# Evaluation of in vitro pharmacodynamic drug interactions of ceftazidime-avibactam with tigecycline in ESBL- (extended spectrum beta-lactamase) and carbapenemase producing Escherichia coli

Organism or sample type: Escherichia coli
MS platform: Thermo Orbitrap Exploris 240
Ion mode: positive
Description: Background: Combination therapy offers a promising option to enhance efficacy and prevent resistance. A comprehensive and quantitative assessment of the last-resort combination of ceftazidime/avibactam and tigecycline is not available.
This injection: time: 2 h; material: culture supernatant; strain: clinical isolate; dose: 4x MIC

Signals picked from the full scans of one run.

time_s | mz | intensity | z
357 | 274.176 | 3.2e6 | 1
357 | 397.244 | 2.7e6 | -
357 | 574.344 | 2.1e6 | 1
357 | 302.150 | 1.9e6 | 1
357 | 76.076 | 1.7e6 | -
357 | 611.375 | 1.2e6 | 1
357 | 136.076 | 1.0e6 | -
357 | 497.260 | 9.9e5 | 1
357 | 559.344 | 8.8e5 | 1
357 | 617.386 | 8.4e5 | 1
357 | 427.255 | 7.2e5 | -
357 | 273.156 | 7.0e5 | -
357 | 554.317 | 6.9e5 | 1
357 | 312.132 | 6.7e5 | -
358 | 630.316 | 1.2e6 | 1
358 | 61.010 | 6.0e5 | -
359 | 247.102 | 1.1e6 | -
359 | 157.097 | 9.8e5 | -
359 | 144.102 | 7.9e5 | -
359 | 623.342 | 7.4e5 | -
359 | 217.097 | 7.4e5 | -
359 | 213.160 | 7.1e5 | -
360 | 61.011 | 1.5e6 | -
360 | 114.091 | 8.8e5 | -
360 | 398.248 | 6.0e5 | -
361 | 122.081 | 6.0e6 | -
361 | 131.118 | 4.6e6 | -
361 | 357.213 | 4.2e6 | 1
361 | 578.321 | 3.0e6 | 1
361 | 150.053 | 1.5e6 | -
361 | 681.384 | 9.7e5 | 1
361 | 603.316 | 8.5e5 | -
361 | 643.347 | 8.1e5 | 1
361 | 344.145 | 7.5e5 | -
361 | 706.379 | 6.9e5 | -
362 | 173.128 | 5.5e6 | 1
362 | 721.322 | 1.8e6 | 1
362 | 543.313 | 1.4e6 | 1
362 | 150.054 | 1.4e6 | -
362 | 248.110 | 1.1e6 | -
362 | 355.161 | 1.0e6 | 1
362 | 61.778 | 6.8e5 | -
362 | 72.079 | 6.1e5 | -
363 | 201.123 | 6.4e6 | 1
363 | 699.340 | 5.5e6 | 1
363 | 471.292 | 2.5e6 | 1
363 | 358.161 | 1.5e6 | 1
363 | 248.108 | 1.2e6 | -
363 | 66.253 | 6.5e5 | -
363 | 372.156 | 4.9e6 | 1
363 | 511.287 | 2.8e6 | 1
363 | 472.284 | 1.3e6 | -
363 | 376.153 | 9.2e5 | -
363 | 737.296 | 6.8e5 | 1
364 | 388.130 | 7.0e6 | 1
364 | 156.072 | 6.5e6 | -
364 | 552.251 | 5.8e6 | 1
364 | 655.314 | 2.6e6 | 1
364 | 575.321 | 1.5e6 | 1
364 | 628.300 | 7.4e5 | 1
364 | 606.316 | 5.9e5 | -
365 | 520.279 | 5.3e6 | 1
365 | 151.057 | 2.5e6 | -
365 | 532.279 | 2.4e6 | 1
365 | 677.296 | 1.4e6 | 1
365 | 106.048 | 1.2e6 | -
365 | 151.055 | 1.2e6 | -
365 | 611.288 | 1.0e6 | -
365 | 129.102 | 7.7e5 | -
365 | 150.082 | 7.0e5 | -
365 | 74.060 | 6.3e5 | -
366 | 591.316 | 5.5e6 | 1
366 | 102.055 | 3.7e6 | -
366 | 344.104 | 3.5e6 | 1
366 | 378.202 | 3.4e6 | 1
366 | 72.081 | 2.1e6 | -
366 | 328.130 | 1.8e6 | 1
366 | 138.055 | 1.4e6 | -
366 | 138.048 | 1.4e6 | -
366 | 657.324 | 1.1e6 | 1
366 | 531.295 | 9.5e5 | -
366 | 613.298 | 8.9e5 | -
366 | 508.279 | 5.9e5 | -
367 | 330.202 | 4.1e6 | 1
367 | 286.184 | 2.0e6 | -
367 | 400.186 | 1.3e6 | 1
367 | 251.114 | 1.2e6 | -
367 | 519.255 | 9.0e5 | 1
367 | 286.163 | 7.4e5 | -
367 | 352.020 | 6.8e5 | -
367 | 501.311 | 6.2e5 | -
367 | 445.265 | 6.2e5 | -
368 | 122.081 | 6.5e6 | -
368 | 61.011 | 2.4e6 | -
368 | 505.276 | 1.3e6 | 1
368 | 667.377 | 1.2e6 | 1
368 | 316.197 | 1.1e6 | 1
368 | 663.370 | 9.8e5 | 1
368 | 615.370 | 8.3e5 | -
368 | 87.026 | 7.8e5 | -
368 | 71.544 | 5.8e5 | -
369 | 308.158 | 3.9e6 | 1
369 | 287.173 | 2.6e6 | -
369 | 470.297 | 2.5e6 | 1
369 | 211.144 | 2.5e6 | 1
369 | 150.055 | 2.2e6 | -
369 | 183.149 | 2.0e6 | 1
369 | 593.326 | 1.8e6 | 1
369 | 245.149 | 1.2e6 | -
369 | 511.323 | 1.1e6 | 1
369 | 197.128 | 8.7e5 | -
369 | 320.196 | 7.9e5 | -
369 | 109.063 | 6.8e5 | -
369 | 483.292 | 6.4e5 | -
370 | 348.203 | 6.3e6 | 1
370 | 150.061 | 4.3e6 | -
370 | 491.250 | 2.6e6 | 1
370 | 150.063 | 1.8e6 | -
370 | 302.207 | 9.4e5 | -
370 | 150.065 | 6.1e5 | -
370 | 511.219 | 6.1e5 | -
371 | 645.381 | 1.9e6 | 1
371 | 352.186 | 1.4e6 | 1
371 | 313.121 | 9.8e5 | -
371 | 152.062 | 8.6e5 | -
371 | 659.396 | 6.7e5 | -
372 | 400.219 | 2.7e6 | 1
372 | 527.282 | 1.6e6 | 1
372 | 185.128 | 1.2e6 | -
372 | 556.333 | 1.1e6 | 1
372 | 481.205 | 7.2e5 | 1
372 | 465.231 | 7.1e5 | -
373 | 443.250 | 5.2e6 | 1
373 | 152.054 | 5.2e6 | -
373 | 419.145 | 3.6e6 | 1
373 | 457.265 | 2.5e6 | 1
373 | 575.348 | 1.1e6 | -
373 | 61.011 | 9.2e5 | -
373 | 231.097 | 7.5e5 | -
373 | 308.124 | 7.2e5 | -
373 | 375.155 | 6.7e5 | -
374 | 157.133 | 2.7e6 | -
374 | 60.055 | 1.8e6 | -
374 | 369.249 | 9.8e5 | -
375 | 555.244 | 1.1e6 | 1
375 | 588.359 | 1.0e6 | 1
375 | 733.433 | 9.7e5 | 1
375 | 203.134 | 7.9e5 | -
375 | 396.210 | 7.9e5 | -
375 | 204.136 | 7.4e5 | -
375 | 90.055 | 2.1e6 | -
375 | 599.375 | 7.6e5 | 1
376 | 508.287 | 1.2e6 | 1
377 | 122.081 | 5.3e6 | -
377 | 209.128 | 1.9e6 | 1
377 | 473.282 | 8.7e5 | 1
378 | 60.056 | 3.9e6 | -
378 | 419.261 | 2.4e6 | 1
378 | 456.208 | 8.5e5 | -
379 | 414.234 | 4.1e6 | 1
379 | 436.216 | 6.6e5 | -
380 | 449.239 | 5.6e6 | 1
380 | 226.130 | 3.3e6 | 1
380 | 585.360 | 2.8e6 | 1
380 | 441.234 | 2.7e6 | 1
380 | 462.234 | 9.2e5 | -
380 | 233.141 | 8.1e5 | -
380 | 487.195 | 6.9e5 | 1
381 | 120.081 | 5.2e6 | -
381 | 145.108 | 4.4e6 | 1
381 | 200.103 | 1.8e6 | 1
381 | 215.145 | 1.2e6 | -
381 | 431.250 | 7.7e5 | 1
381 | 471.221 | 6.8e5 | -
381 | 238.120 | 6.3e5 | -
381 | 554.318 | 6.2e5 | -
381 | 359.229 | 6.1e5 | -
381 | 257.186 | 6.0e5 | -
382 | 491.250 | 4.4e6 | 1
382 | 320.171 | 4.2e6 | 1
382 | 243.134 | 3.1e6 | 1
382 | 582.324 | 3.0e6 | 1
382 | 172.097 | 2.6e6 | 1
382 | 130.050 | 2.4e6 | -
382 | 90.055 | 2.0e6 | -
382 | 74.060 | 1.6e6 | -
382 | 233.141 | 1.1e6 | -
382 | 215.132 | 1.1e6 | -
382 | 288.191 | 1.0e6 | -
382 | 191.118 | 9.8e5 | -
382 | 683.371 | 8.4e5 | -
382 | 472.276 | 8.3e5 | -
383 | 719.417 | 5.9e6 | 1
383 | 398.168 | 5.9e6 | 1
383 | 382.195 | 5.3e6 | 1
383 | 574.344 | 4.2e6 | -
383 | 638.339 | 1.3e6 | 1
383 | 215.147 | 1.1e6 | -
383 | 361.210 | 8.2e5 | -
383 | 157.097 | 7.0e5 | -
383 | 197.128 | 6.8e5 | -
383 | 415.266 | 6.8e5 | -
383 | 225.123 | 5.9e5 | -
384 | 741.399 | 1.7e6 | 1
384 | 212.037 | 1.0e6 | -
384 | 592.354 | 9.0e5 | 1
384 | 757.373 | 7.1e5 | 1
385 | 74.060 | 2.4e6 | -
385 | 380.193 | 2.3e6 | -
385 | 126.077 | 1.5e6 | -
385 | 271.105 | 1.2e6 | -
385 | 444.245 | 8.9e5 | 1
385 | 675.391 | 6.3e5 | 1
385 | 102.055 | 5.9e5 | -
386 | 314.218 | 5.7e6 | -
386 | 187.144 | 5.0e6 | 1
386 | 281.149 | 3.2e6 | 1
386 | 234.146 | 2.0e6 | -
386 | 238.107 | 1.0e6 | -
386 | 74.059 | 8.0e5 | -
387 | 255.131 | 3.3e6 | 1
387 | 366.202 | 1.7e6 | 1
387 | 327.118 | 7.4e5 | -
387 | 397.255 | 6.5e5 | -
388 | 499.276 | 2.1e6 | 1
388 | 530.318 | 8.2e5 | -
388 | 591.287 | 7.5e5 | -
388 | 359.145 | 2.9e6 | -
388 | 354.142 | 7.7e5 | -
388 | 430.140 | 6.6e5 | -
388 | 414.167 | 6.3e5 | -
390 | 320.196 | 5.4e6 | 1
390 | 195.087 | 1.5e6 | 1
390 | 456.245 | 1.4e6 | 1
390 | 488.253 | 6.7e5 | 1
391 | 346.197 | 1.6e6 | 1
391 | 313.121 | 8.0e5 | -
391 | 419.250 | 8.0e5 | 1
391 | 415.255 | 7.0e5 | -
391 | 387.260 | 6.6e5 | -
392 | 521.271 | 2.0e6 | 1
393 | 101.060 | 5.5e6 | -
393 | 376.186 | 2.3e6 | 1
393 | 416.179 | 9.9e5 | -
393 | 432.153 | 7.0e5 | -
393 | 556.333 | 7.0e5 | -
394 | 148.097 | 1.4e6 | -
394 | 199.108 | 9.3e5 | -
394 | 315.222 | 9.2e5 | -
394 | 241.155 | 8.0e5 | -
395 | 331.197 | 3.9e6 | 1
395 | 412.182 | 2.0e6 | 1
395 | 455.250 | 1.2e6 | 1
395 | 353.179 | 9.3e5 | 1
395 | 173.128 | 8.4e5 | -
395 | 369.153 | 8.3e5 | -
395 | 598.318 | 7.6e5 | 1
396 | 245.161 | 1.7e6 | -
396 | 448.276 | 1.7e6 | 1
396 | 118.083 | 1.7e6 | -
396 | 118.068 | 9.9e5 | -
396 | 529.261 | 9.8e5 | -
396 | 214.155 | 8.3e5 | -
396 | 316.223 | 6.1e5 | -
397 | 118.088 | 4.0e6 | -
397 | 529.297 | 2.8e6 | 1
397 | 82.065 | 6.1e5 | -
398 | 421.265 | 2.4e6 | -
398 | 76.094 | 2.1e6 | -
398 | 518.318 | 1.3e6 | 1
398 | 83.049 | 1.2e6 | -
398 | 435.281 | 8.5e5 | -
398 | 403.255 | 7.3e5 | -
399 | 286.176 | 6.6e6 | 1
399 | 123.103 | 3.9e6 | -
399 | 326.168 | 2.6e6 | 1
399 | 342.142 | 2.1e6 | -
399 | 516.302 | 8.3e5 | 1
399 | 308.158 | 7.6e5 | -
399 | 477.291 | 7.3e5 | -
399 | 324.132 | 6.8e5 | -
400 | 338.168 | 1.5e6 | 1
400 | 476.224 | 1.4e6 | -
400 | 518.234 | 1.1e6 | -
400 | 661.375 | 1.0e6 | -
400 | 73.078 | 7.3e5 | -
400 | 313.133 | 6.9e5 | -
400 | 228.417 | 5.9e5 | -
401 | 401.155 | 2.6e6 | 1
401 | 359.145 | 2.6e6 | 1
401 | 118.090 | 1.3e6 | -
401 | 401.287 | 1.1e6 | -
401 | 245.149 | 9.3e5 | -
401 | 380.179 | 8.1e5 | -
401 | 84.081 | 6.6e5 | -
401 | 445.265 | 6.4e5 | -
401 | 673.375 | 6.2e5 | -
402 | 130.086 | 6.9e6 | 1
402 | 318.202 | 4.7e6 | 1
402 | 123.103 | 4.1e6 | -
402 | 300.203 | 3.4e6 | 1
402 | 76.094 | 2.7e6 | -
402 | 429.270 | 1.7e6 | -
402 | 383.240 | 1.3e6 | 1
402 | 156.077 | 1.1e6 | -
402 | 245.124 | 6.0e5 | -
402 | 553.334 | 2.5e6 | 1
402 | 475.221 | 9.8e5 | -
403 | 344.145 | 4.5e6 | 1
403 | 117.067 | 1.7e6 | -
403 | 178.086 | 1.1e6 | -
403 | 366.127 | 1.1e6 | -
403 | 600.334 | 1.0e6 | 1
403 | 312.166 | 9.1e5 | -
403 | 683.371 | 8.1e5 | 1
404 | 459.208 | 2.8e6 | 1
404 | 484.287 | 2.7e6 | 1
404 | 116.087 | 2.2e6 | -
404 | 305.113 | 1.5e6 | -
405 | 483.170 | 7.0e5 | -
405 | 513.266 | 5.9e5 | -
406 | 344.181 | 6.0e5 | -
407 | 198.124 | 4.2e6 | -
407 | 181.097 | 1.3e6 | -
407 | 431.250 | 8.0e5 | -
408 | 292.165 | 4.8e6 | 1
408 | 116.053 | 4.2e6 | -
408 | 260.160 | 3.7e6 | -
408 | 275.207 | 2.0e6 | -
408 | 116.065 | 1.8e6 | -
408 | 376.190 | 1.5e6 | -
408 | 375.224 | 1.3e6 | -
408 | 282.142 | 1.2e6 | -
408 | 171.113 | 1.2e6 | -
408 | 116.104 | 1.0e6 | -
408 | 131.081 | 9.6e5 | -
409 | 228.145 | 4.0e6 | -
409 | 519.253 | 2.7e6 | 1
409 | 200.114 | 2.6e6 | -
409 | 516.218 | 1.9e6 | -
409 | 399.108 | 1.3e6 | -
409 | 514.172 | 1.2e6 | -
409 | 535.227 | 8.8e5 | 1
409 | 116.058 | 8.2e5 | -
409 | 68.049 | 7.9e5 | -
409 | 296.158 | 6.0e5 | -
409 | 483.242 | 5.8e5 | -
410 | 274.176 | 6.1e6 | 1
410 | 461.260 | 5.2e6 | 1
410 | 116.054 | 3.6e6 | -
410 | 330.202 | 3.4e6 | 1
410 | 116.037 | 1.3e6 | -
410 | 199.144 | 1.2e6 | -
410 | 116.062 | 8.6e5 | -
411 | 286.212 | 3.0e6 | -
411 | 365.179 | 2.1e6 | -
411 | 70.064 | 1.7e6 | -
411 | 116.082 | 1.1e6 | -
411 | 555.313 | 1.1e6 | -
411 | 116.061 | 7.9e5 | -
411 | 70.073 | 7.5e5 | -
411 | 171.149 | 7.1e5 | -
411 | 554.318 | 6.5e5 | -
412 | 121.087 | 6.5e6 | -
412 | 70.066 | 1.7e6 | -
412 | 412.190 | 1.2e6 | -
412 | 633.381 | 1.1e6 | -
412 | 182.081 | 9.9e5 | -
412 | 381.153 | 9.2e5 | -
412 | 561.291 | 8.5e5 | -
413 | 117.067 | 4.7e6 | -
413 | 417.234 | 1.1e6 | -
413 | 570.324 | 9.7e5 | -
413 | 677.349 | 8.6e5 | -
413 | 645.417 | 7.8e5 | -
413 | 142.086 | 6.7e5 | -
413 | 241.118 | 6.3e5 | -
414 | 741.399 | 5.3e6 | 1
414 | 213.160 | 5.1e6 | 1
414 | 702.402 | 4.5e6 | 1
414 | 398.168 | 4.0e6 | 1
414 | 572.328 | 3.9e6 | 1
414 | 475.276 | 3.6e6 | -
414 | 185.165 | 2.0e6 | -
414 | 783.411 | 1.2e6 | -
414 | 361.209 | 1.2e6 | -
414 | 72.079 | 1.1e6 | -
414 | 517.297 | 9.9e5 | -
414 | 148.060 | 8.9e5 | -
414 | 86.095 | 8.7e5 | -
414 | 623.339 | 8.3e5 | -
414 | 247.128 | 8.3e5 | -
414 | 757.373 | 7.9e5 | -
414 | 68.049 | 7.6e5 | -
414 | 184.133 | 6.1e5 | -
415 | 318.144 | 5.2e6 | 1
415 | 458.192 | 3.4e6 | 1
415 | 228.417 | 1.3e6 | -
415 | 746.428 | 9.8e5 | -
415 | 71.062 | 6.7e5 | -
